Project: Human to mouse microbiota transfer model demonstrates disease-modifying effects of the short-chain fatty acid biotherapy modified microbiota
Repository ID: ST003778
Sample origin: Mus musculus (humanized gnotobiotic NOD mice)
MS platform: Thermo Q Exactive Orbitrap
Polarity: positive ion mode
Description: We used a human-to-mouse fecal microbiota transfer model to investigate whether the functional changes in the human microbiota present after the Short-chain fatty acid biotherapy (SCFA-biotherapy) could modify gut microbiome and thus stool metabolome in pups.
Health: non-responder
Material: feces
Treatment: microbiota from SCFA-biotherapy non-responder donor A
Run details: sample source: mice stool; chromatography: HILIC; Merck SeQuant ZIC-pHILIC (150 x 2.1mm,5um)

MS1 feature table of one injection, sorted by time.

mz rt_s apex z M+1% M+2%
368.1555 761 9.4e5 - - -
196.0973 762 3.9e6 - - -
379.1716 762 1.7e6 - - -
341.1903 762 1.6e6 - - -
195.1133 762 1.1e6 - - -
116.1048 763 4.0e6 - - -
322.1880 763 2.0e6 - - -
219.1344 763 1.5e6 - - -
247.0581 763 1.4e6 - - -
330.1551 763 1.3e6 - - -
345.1649 763 1.2e6 - - -
121.0812 763 1.0e6 - - -
216.1067 763 1.0e6 - - -
231.1457 763 8.8e5 - - -
284.0995 763 4.3e6 - - -
247.1655 763 2.0e6 - - -
175.0597 763 1.3e6 - - -
229.1550 763 1.3e6 - - -
259.0925 764 2.2e6 - - -
289.1393 764 2.1e6 - - -
224.0922 764 1.9e6 - - -
331.1500 764 1.5e6 - - -
133.0497 764 1.3e6 - - -
237.0857 764 1.0e6 - - -
299.1601 764 9.7e5 - - -
241.1182 765 1.1e6 - - -
116.1022 766 2.1e6 - - -
218.0405 766 1.7e6 - - -
308.1609 766 1.5e6 - - -
372.1409 766 1.0e6 - - -
298.1150 767 3.9e6 - - -
189.0876 767 3.7e6 - - -
411.2242 767 3.5e6 1 35 -
375.1397 767 2.3e6 - - -
186.1130 767 1.5e6 - - -
227.1027 767 9.6e5 - - -
172.0722 767 9.4e5 - - -
116.0870 768 4.3e6 - - -
337.1619 768 2.2e6 - - -
255.1065 768 2.1e6 - - -
143.0818 768 1.8e6 - - -
275.0741 768 1.7e6 - - -
210.0977 768 1.4e6 - - -
320.0978 768 1.3e6 - - -
176.6030 768 1.3e6 - - -
248.1495 768 8.7e5 - - -
180.0871 769 2.9e6 - - -
210.1129 769 2.3e6 - - -
301.1034 769 1.6e6 - - -
298.1291 769 1.3e6 - - -
274.1410 769 9.8e5 - - -
315.1687 769 9.4e5 - - -
168.9465 770 3.3e6 - - -
799.1714 770 1.3e6 - - -
278.0640 770 1.3e6 - - -
211.0694 770 1.1e6 - - -
215.0532 771 3.4e6 - - -
303.1553 771 2.2e6 - - -
292.1391 771 2.0e6 - - -
234.9183 771 2.0e6 - - -
184.0721 771 1.2e6 - - -
368.1819 771 1.0e6 - - -
425.2403 772 2.7e6 - - -
397.1222 772 1.7e6 - - -
307.1011 772 1.5e6 - - -
427.1872 772 1.1e6 - - -
227.1393 772 1.0e6 - - -
243.0963 773 3.1e6 - - -
196.0589 773 1.9e6 - - -
321.1303 773 1.4e6 - - -
235.0924 773 1.1e6 - - -
174.0875 773 2.7e6 - - -
346.1115 773 1.4e6 - - -
323.1606 773 1.2e6 - - -
242.1029 773 1.2e6 - - -
314.1713 773 1.0e6 - - -
289.0903 773 1.0e6 - - -
176.0846 773 9.8e5 - - -
494.2264 773 9.7e5 - - -
260.1972 774 3.5e6 - - -
256.1179 774 2.4e6 - - -
175.0799 774 2.0e6 - - -
304.1024 774 1.3e6 - - -
160.1036 774 1.2e6 - - -
268.0802 774 9.6e5 - - -
248.1247 775 2.2e6 - - -
240.0970 775 1.3e6 - - -
129.1023 775 1.1e6 - - -
238.1918 775 1.1e6 - - -
250.0926 775 9.7e5 - - -
300.1064 775 9.7e5 - - -
314.1236 775 8.9e5 - - -
359.1584 775 8.6e5 - - -
391.1871 776 2.9e6 - - -
347.1244 776 2.0e6 - - -
343.1119 776 1.4e6 - - -
439.1874 776 1.4e6 - - -
332.1942 776 1.2e6 - - -
275.1362 776 1.1e6 - - -
476.2357 776 1.1e6 - - -
329.0845 776 1.1e6 - - -
294.1190 776 1.0e6 - - -
285.1570 776 8.9e5 - - -
163.1160 777 3.3e6 - - -
146.1654 777 2.2e6 - - -
329.1475 777 1.7e6 - - -
254.1237 777 1.2e6 - - -
290.1232 777 1.2e6 - - -
291.1392 777 1.1e6 - - -
496.2437 777 9.2e5 - - -
146.1300 778 3.4e6 - - -
350.0964 778 2.3e6 - - -
311.1605 778 1.7e6 - - -
289.1519 778 1.4e6 - - -
276.1071 778 1.2e6 - - -
355.1501 778 1.2e6 - - -
320.1633 778 9.0e5 - - -
375.1780 778 8.6e5 - - -
701.4942 779 2.6e6 - - -
208.1814 779 1.8e6 - - -
147.1151 779 1.7e6 - - -
261.1084 779 1.3e6 - - -
226.0821 779 1.2e6 - - -
242.0921 779 1.2e6 - - -
248.0273 779 9.7e5 - - -
192.0873 780 3.7e6 - - -
160.1081 780 3.7e6 - - -
160.0797 780 2.5e6 - - -
227.0644 780 2.3e6 - - -
160.1833 780 1.5e6 - - -
324.1297 780 1.4e6 - - -
326.1714 780 9.5e5 - - -
284.1249 781 4.5e6 - - -
214.1191 781 1.7e6 - - -
204.0637 781 1.3e6 - - -
218.1392 781 1.2e6 - - -
373.2092 781 1.2e6 - - -
345.1789 781 1.2e6 - - -
470.1878 781 1.1e6 - - -
354.1661 781 8.7e5 - - -
330.1162 782 2.9e6 - - -
156.0770 782 2.0e6 - - -
161.0924 782 1.8e6 - - -
155.0109 782 1.6e6 - - -
226.0453 782 1.0e6 - - -
119.0492 782 8.6e5 - - -
319.1628 783 3.5e6 - - -
345.0461 783 2.3e6 - - -
123.0444 783 1.4e6 - - -
492.1694 783 1.3e6 - - -
348.1446 783 1.2e6 - - -
229.1188 783 1.1e6 - - -
434.1661 783 1.1e6 - - -
147.0442 783 9.4e5 - - -
192.1090 783 4.4e6 - - -
203.1032 783 1.7e6 - - -
144.1022 783 1.1e6 - - -
323.0646 784 3.5e6 - - -
277.0902 784 2.6e6 - - -
349.1110 784 1.9e6 - - -
208.1187 784 1.7e6 - - -
146.0960 784 1.7e6 - - -
400.2090 784 1.6e6 - - -
146.1337 784 1.5e6 - - -
238.1918 784 8.8e5 - - -
247.1293 785 3.5e6 - - -
202.1081 785 3.3e6 - - -
335.1352 785 2.2e6 - - -
188.0924 785 1.4e6 - - -
415.1715 785 1.3e6 - - -
330.1494 785 1.0e6 - - -
288.1076 786 4.6e6 - - -
188.1035 786 4.0e6 - - -
348.1268 786 1.1e6 - - -
203.0533 787 4.0e6 - - -
220.0822 787 3.3e6 - - -
299.1366 788 2.9e6 - - -
225.0370 788 1.9e6 - - -
280.1397 788 1.4e6 - - -
343.1624 788 1.1e6 - - -
281.1501 789 3.9e6 1 18 -
308.1350 789 3.8e6 - - -
298.1019 789 1.4e6 - - -
231.1173 789 1.4e6 - - -
260.1494 789 1.3e6 - - -
351.2511 789 1.1e6 - - -
307.1004 789 1.0e6 - - -
201.0876 790 2.9e6 - - -
277.1228 790 2.7e6 - - -
290.1227 790 1.8e6 - - -
418.1981 790 9.6e5 - - -
316.1520 790 9.4e5 - - -
331.1646 790 9.2e5 - - -
336.0918 791 2.7e6 - - -
408.1178 791 2.3e6 - - -
188.0359 791 2.0e6 - - -
274.1883 791 1.8e6 - - -
358.1803 791 1.2e6 - - -
300.1206 791 9.6e5 - - -
390.1073 792 2.2e6 - - -
